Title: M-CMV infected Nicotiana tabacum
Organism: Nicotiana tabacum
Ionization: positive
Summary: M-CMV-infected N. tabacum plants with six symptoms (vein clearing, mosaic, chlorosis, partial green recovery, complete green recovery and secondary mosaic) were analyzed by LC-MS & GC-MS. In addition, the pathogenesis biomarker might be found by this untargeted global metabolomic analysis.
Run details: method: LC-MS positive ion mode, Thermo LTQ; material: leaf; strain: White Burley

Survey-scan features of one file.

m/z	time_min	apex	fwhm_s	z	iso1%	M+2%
975.4	4.83	1.3e4	5	-	-	-
412.8	4.83	1.2e4	6	-	-	-
603.1	4.83	9.3e3	4	-	-	-
382.3	4.83	8.5e3	7	-	-	-
92.3	4.84	1.6e4	6	-	-	-
595.6	4.84	1.2e4	2	1	49	-
994.0	4.84	1.1e4	4	-	-	-
974.5	4.84	9.0e3	6	-	-	-
242.1	4.84	8.6e3	3	-	-	-
505.5	4.84	2.9e4	3	1	48	-
593.7	4.84	2.0e4	5	-	-	-
508.5	4.84	1.4e4	3	-	-	-
504.5	4.84	1.4e4	4	-	-	-
864.2	4.84	1.2e4	3	-	-	-
947.8	4.84	1.2e4	3	-	-	-
462.5	4.84	1.1e4	3	-	-	-
687.3	4.84	9.6e3	5	-	-	-
684.0	4.84	9.0e3	5	-	-	-
522.4	4.84	8.7e3	8	-	-	-
240.2	4.85	5.3e4	2	-	-	-
509.4	4.85	2.9e4	2	-	-	-
273.2	4.85	2.4e4	2	-	-	-
959.1	4.85	1.8e4	3	-	-	-
456.3	4.85	1.8e4	2	-	-	-
691.6	4.85	1.8e4	3	-	-	-
290.4	4.85	1.7e4	2	-	-	-
461.5	4.85	1.6e4	4	-	-	-
699.2	4.85	1.3e4	3	-	-	-
668.9	4.85	9.8e3	3	-	-	-
440.5	4.85	9.1e3	2	-	-	-
429.4	4.85	8.9e3	3	-	-	-
695.5	4.86	1.3e4	4	-	-	-
445.2	4.86	1.3e4	3	-	-	-
973.7	4.86	1.2e4	5	-	-	-
485.4	4.86	8.8e3	2	-	-	-
588.3	4.87	3.2e4	2	-	-	-
188.1	4.87	1.5e4	18	-	-	-
336.4	4.87	9.3e3	4	-	-	-
358.1	4.87	2.6e4	2	-	-	-
542.3	4.87	1.5e4	5	-	-	-
